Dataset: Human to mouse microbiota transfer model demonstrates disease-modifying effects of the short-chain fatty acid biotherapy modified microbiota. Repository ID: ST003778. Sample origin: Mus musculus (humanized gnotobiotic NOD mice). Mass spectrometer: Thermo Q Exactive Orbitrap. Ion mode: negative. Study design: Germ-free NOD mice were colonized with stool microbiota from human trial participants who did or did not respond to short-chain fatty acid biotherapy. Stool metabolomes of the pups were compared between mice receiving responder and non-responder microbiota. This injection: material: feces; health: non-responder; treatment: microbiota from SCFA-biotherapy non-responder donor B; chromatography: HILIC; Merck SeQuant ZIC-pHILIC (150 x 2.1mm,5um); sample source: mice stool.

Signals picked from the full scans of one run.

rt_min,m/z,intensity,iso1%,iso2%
0.22,106.0409,1.4e6,-,-
0.22,107.0361,2.7e5,-,-
0.38,107.0361,3.0e5,-,-
1.41,106.0409,1.6e6,-,-
1.51,109.0406,4.1e5,-,-
1.51,107.0361,3.2e5,-,-
1.51,132.0566,2.5e5,-,-
1.51,163.0621,2.4e5,-,-
1.65,106.0409,2.0e6,6,-
1.65,107.0361,4.0e5,-,-
1.65,109.0405,3.6e5,-,-
2.86,106.0409,1.2e6,-,-
2.94,713.4734,2.9e5,29,36
2.95,487.3051,9.0e5,32,37
3.02,145.0517,2.7e5,-,-
3.02,107.0361,2.6e5,-,-
3.02,132.0565,2.5e5,-,-
3.03,667.0612,1.1e6,28,-
3.03,741.5236,2.5e5,-,-
3.05,510.2545,6.5e5,63,-
3.05,1019.5026,3.5e5,-,-
3.06,815.4941,2.9e5,-,-
3.06,925.5139,2.7e5,-,-
3.08,715.5085,4.3e5,48,-
3.08,459.8423,2.8e5,-,-
3.09,576.4707,6.8e5,-,-
3.09,486.2566,6.1e5,-,-
3.09,590.4500,4.8e5,-,-
3.09,487.2623,4.0e5,-,-
3.09,778.5274,3.5e5,-,-
3.11,738.5067,2.1e6,-,-
3.11,478.3067,1.7e6,-,-
3.11,923.5031,1.2e6,-,-
3.11,653.5102,1.2e6,-,-
3.11,740.5185,7.6e5,-,-
3.11,817.5012,7.3e5,-,-
3.11,448.2410,5.7e5,-,-
3.11,462.7574,5.7e5,67,-
3.11,474.2558,5.7e5,-,-
3.11,326.2251,5.5e5,48,-
3.11,460.2413,5.4e5,-,-
3.11,640.4991,4.5e5,-,-
3.11,387.1559,3.7e5,-,-
3.11,496.3544,3.6e5,-,-
3.11,825.5176,3.4e5,-,-
3.11,819.5113,3.2e5,-,-
3.11,505.3343,3.1e5,-,-
3.11,440.3169,3.0e5,-,-
3.11,563.3345,2.8e5,-,-
3.11,262.1410,2.7e5,-,-
3.11,687.5548,2.5e5,-,-
3.12,96.9696,3.9e5,-,-
3.12,616.4601,3.7e5,-,-
3.14,573.4518,2.1e6,-,-
3.14,449.2479,8.1e5,49,-
3.14,625.4753,5.1e5,-,-
3.15,476.2915,6.4e5,-,-
3.15,419.2559,4.5e5,-,-
3.17,484.3177,1.7e6,-,-
3.17,462.2533,1.6e6,-,-
3.17,605.4409,9.1e5,-,-
3.17,631.4938,9.0e5,-,-
3.17,569.4747,7.3e5,-,-
3.17,549.3211,7.0e5,-,-
3.17,303.7271,6.9e5,-,-
3.17,285.2146,6.3e5,-,-
3.19,356.7313,1.1e6,-,-
3.19,592.4646,9.9e5,-,-
3.19,394.3318,8.3e5,-,-
3.19,428.3160,7.6e5,-,-
3.19,335.2955,5.2e5,-,-
3.20,475.2878,1.8e6,-,-
3.20,739.5054,1.6e6,-,-
3.22,575.4670,2.1e6,-,-
3.22,475.3422,1.3e6,-,-
3.22,286.2229,1.2e6,-,-
3.22,461.3275,1.2e6,-,-
3.22,435.2337,1.0e6,-,-
3.23,479.2837,1.3e6,-,-
3.26,495.2771,2.0e6,-,-
3.26,509.2496,1.8e6,-,-
3.28,308.2676,2.4e6,-,-
3.28,497.2920,2.0e6,-,-
3.28,365.3417,1.5e6,-,-
3.35,309.1742,2.4e6,-,-
3.43,92.0656,2.5e6,-,-
3.73,564.5068,2.6e6,-,-
3.76,321.2069,2.2e6,-,-
3.80,377.2325,2.6e6,-,-
3.80,219.1752,2.4e6,-,-
3.80,475.3414,1.9e6,-,-
3.83,330.1335,2.0e6,-,-
3.83,375.2532,1.9e6,-,-
3.85,267.6341,2.2e6,-,-
3.86,397.1876,2.4e6,-,-
3.86,494.2957,2.0e6,-,-
3.89,200.1736,2.3e6,-,-
3.89,478.2929,2.1e6,-,-
3.89,314.1200,2.1e6,-,-
3.91,382.1683,1.8e6,-,-
3.95,581.3248,2.3e6,-,-
3.97,359.1891,2.1e6,-,-
3.98,235.1705,2.5e6,-,-
4.01,507.3141,2.4e6,-,-
4.03,373.2588,2.4e6,-,-
4.04,285.2703,2.3e6,-,-
4.06,391.2122,2.2e6,-,-
4.06,94.9804,1.8e6,-,-
4.07,342.2394,2.5e6,-,-
4.09,459.7775,2.3e6,-,-
4.09,389.2479,2.0e6,-,-
4.09,515.2944,1.9e6,-,-
4.09,332.2521,1.8e6,-,-
4.10,325.2375,2.5e6,-,-
4.10,478.2927,2.3e6,-,-
4.10,377.2324,2.2e6,-,-
4.10,373.2378,2.0e6,-,-
4.13,354.2726,2.4e6,-,-
4.13,283.1913,2.1e6,-,-
4.15,340.1596,2.4e6,-,-
4.15,467.2754,2.2e6,-,-
4.15,311.2957,2.1e6,-,-
4.15,491.2789,1.7e6,-,-
4.17,333.0073,2.5e6,-,-
4.20,399.2752,2.4e6,-,-
4.20,397.1876,1.6e6,-,-
4.21,268.1406,2.6e6,-,-
4.21,285.2704,2.4e6,-,-
4.23,379.1770,2.3e6,-,-
4.23,373.2580,2.2e6,-,-
4.23,247.1345,1.7e6,-,-
4.24,410.1639,2.3e6,-,-
4.24,242.1758,1.8e6,-,-
4.26,270.2516,2.4e6,-,-
4.26,235.1702,2.3e6,-,-
4.26,382.1688,2.2e6,-,-
4.26,313.1085,2.2e6,-,-
4.27,583.2877,1.8e6,-,-
4.27,325.2379,1.7e6,-,-
4.27,311.1860,1.7e6,-,-
4.29,440.2669,2.1e6,-,-
4.29,259.2064,1.8e6,-,-
4.29,187.5899,1.7e6,-,-
4.29,408.1488,1.5e6,-,-
4.30,447.3470,2.5e6,-,-
4.30,258.0850,2.3e6,-,-
4.30,359.2801,2.0e6,-,-
4.32,516.2845,2.5e6,-,-
4.32,397.2589,1.9e6,-,-
4.32,311.2955,1.9e6,-,-
4.32,283.1906,1.8e6,-,-
4.33,592.3205,2.4e6,-,-
4.33,450.2622,1.8e6,-,-
4.33,376.2226,1.5e6,-,-
4.33,275.1480,1.3e6,-,-
4.35,255.1602,2.2e6,-,-
4.35,459.3462,1.6e6,-,-
4.36,281.1971,2.6e6,-,-
4.36,269.1756,2.0e6,-,-
4.36,463.3049,1.9e6,-,-
4.36,309.1455,1.1e6,-,-
4.38,551.3042,2.4e6,-,-
4.38,359.1891,2.1e6,-,-
4.38,324.2176,1.9e6,-,-
4.38,425.2507,1.9e6,-,-
4.38,247.1345,1.1e6,-,-
4.39,219.1751,2.6e6,-,-
4.39,199.1338,2.3e6,-,-
4.39,282.1546,1.9e6,-,-
4.39,329.0663,1.9e6,-,-
4.39,390.2030,1.7e6,-,-
4.41,325.2018,2.5e6,-,-
4.41,533.3004,2.0e6,-,-
4.41,283.2060,1.7e6,-,-
4.41,243.2231,1.5e6,-,-
4.41,332.2518,1.2e6,-,-
4.42,457.3336,2.3e6,-,-
4.44,391.2124,2.4e6,-,-
4.44,369.2274,1.6e6,-,-
4.44,371.2431,1.5e6,-,-
4.44,225.1602,1.4e6,-,-
4.44,350.0052,1.3e6,-,-
4.45,294.6494,2.2e6,-,-
4.47,197.1181,2.0e6,-,-
4.47,319.1320,1.5e6,-,-
4.47,398.1628,1.2e6,-,-
4.48,569.3092,2.5e6,-,-
4.48,582.2821,1.7e6,-,-
4.50,460.2829,2.5e6,-,-
4.50,244.1745,2.0e6,-,-
4.50,285.1701,1.6e6,-,-
4.50,328.2212,1.3e6,-,-
4.50,459.7782,1.2e6,-,-
4.51,410.2278,2.1e6,-,-
4.51,354.2729,1.4e6,-,-
4.53,442.2803,1.9e6,-,-
4.53,628.3245,1.7e6,-,-
4.53,463.3419,1.0e6,-,-
4.54,293.0667,1.6e6,-,-
4.54,320.2284,1.2e6,-,-
